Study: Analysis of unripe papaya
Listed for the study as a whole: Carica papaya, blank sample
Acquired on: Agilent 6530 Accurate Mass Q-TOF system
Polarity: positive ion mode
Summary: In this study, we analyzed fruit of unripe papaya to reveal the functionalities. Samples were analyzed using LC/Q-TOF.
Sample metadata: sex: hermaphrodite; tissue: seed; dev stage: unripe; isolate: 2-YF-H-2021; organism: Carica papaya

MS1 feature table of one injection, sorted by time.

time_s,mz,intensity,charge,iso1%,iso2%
2378,935.773,1.9e3,1,30,-
2378,312.359,1.3e3,-,-,-
2378,516.421,1.2e3,-,-,-
2379,991.818,2.4e3,-,-,-
2379,712.600,1.2e3,-,-,-
2379,155.150,1.3e3,-,-,-
2380,449.336,1.6e3,-,-,-
2380,992.820,1.7e3,-,-,-
2380,726.615,1.4e3,-,-,-
2381,547.397,1.9e3,-,-,-
2381,230.245,1.4e3,-,-,-
2381,244.189,1.3e3,-,-,-
2382,740.632,1.5e3,-,-,-
2382,449.343,1.8e3,-,-,-
2382,684.546,1.6e3,-,-,-
2383,447.343,1.5e3,1,43,-
2383,304.294,1.3e3,-,-,-
2383,532.413,1.6e3,-,-,-
2383,155.148,1.2e3,-,-,-
2384,315.248,1.3e3,-,-,-
2384,452.326,1.2e3,-,-,-
2384,472.428,1.5e3,-,-,-
2385,193.142,1.4e3,-,-,-
2385,452.317,1.4e3,-,-,-
2385,130.050,1.9e3,-,-,-
2386,663.463,1.2e3,-,-,-
2387,589.455,1.6e3,-,-,-
2388,532.406,1.8e3,1,32,-
2388,471.409,1.8e3,-,-,-
2388,684.543,1.4e3,-,-,-
2388,114.092,1.3e3,-,-,-
2388,487.431,1.6e3,-,-,-
2390,446.406,2.2e3,-,-,-
2390,450.356,1.5e3,-,-,-
2390,139.110,1.4e3,-,-,-
2391,315.250,2.2e3,-,-,-
2392,459.419,3.4e3,-,-,-
2392,452.317,1.2e3,-,-,-
2393,465.329,2.9e3,-,-,-
2393,472.428,2.3e3,1,37,-
2393,471.405,1.6e3,-,-,-
2393,663.458,1.2e3,-,-,-
2395,600.450,1.3e3,-,-,-
2396,130.049,1.3e3,-,-,-
2396,230.244,1.2e3,-,-,-
2397,472.425,1.6e3,-,-,-
2398,666.631,1.2e3,-,-,-
2398,684.548,1.2e3,-,-,-
2400,312.357,1.4e3,-,-,-
2400,171.147,3.0e3,-,-,-
2400,402.354,1.2e3,-,-,-
2400,230.244,1.2e3,-,-,-
2401,279.159,2.3e3,-,-,-
2403,726.614,1.2e3,-,-,-
2404,933.765,1.4e3,-,-,-
2404,450.346,1.6e3,-,-,-
2404,663.457,1.3e3,1,61,-
2405,185.116,1.3e3,-,-,-
2406,312.354,1.6e3,-,-,-
2407,59.060,3.4e3,-,-,-
2408,436.340,2.3e3,-,-,-
2408,423.329,1.8e3,-,-,-
2408,228.196,1.4e3,-,-,-
2409,423.326,1.9e3,-,-,-
2409,71.085,2.9e3,-,-,-
2409,420.319,1.7e3,-,-,-
2409,57.070,1.3e3,-,-,-
2411,436.339,2.4e3,-,-,-
2411,430.244,1.5e3,-,-,-
2411,121.029,1.2e3,-,-,-
2411,155.148,1.6e3,-,-,-
2412,537.162,2.5e3,-,-,-
2412,450.341,2.5e3,-,-,-
2413,538.160,2.2e3,-,-,-
2415,394.289,1.4e3,-,-,-
2415,312.359,1.5e3,-,-,-
2415,420.315,1.8e3,-,-,-
2416,172.095,1.4e3,-,-,-
2417,628.371,1.3e3,-,-,-
2418,429.237,1.8e3,-,-,-
2418,230.245,1.2e3,-,-,-
2419,452.330,1.3e3,-,-,-
2422,193.143,1.2e3,-,-,-
2424,660.489,1.2e3,-,-,-
2426,172.096,1.9e3,-,-,-
2426,726.617,1.4e3,-,-,-
2427,628.370,1.8e3,-,-,-
2427,244.189,1.3e3,-,-,-
2427,455.405,1.2e3,-,-,-
2427,530.434,1.8e3,-,-,-
2428,371.311,1.5e3,-,-,-
2429,391.434,2.3e3,-,-,-
2429,114.090,1.2e3,-,-,-
2429,663.459,1.2e3,-,-,-
2431,569.456,3.4e3,-,-,-
2432,537.354,1.8e3,-,-,-
2432,172.096,1.7e3,-,-,-
2433,130.049,1.5e3,-,-,-
2433,530.439,3.2e3,-,-,-
2434,452.321,1.2e3,-,-,-
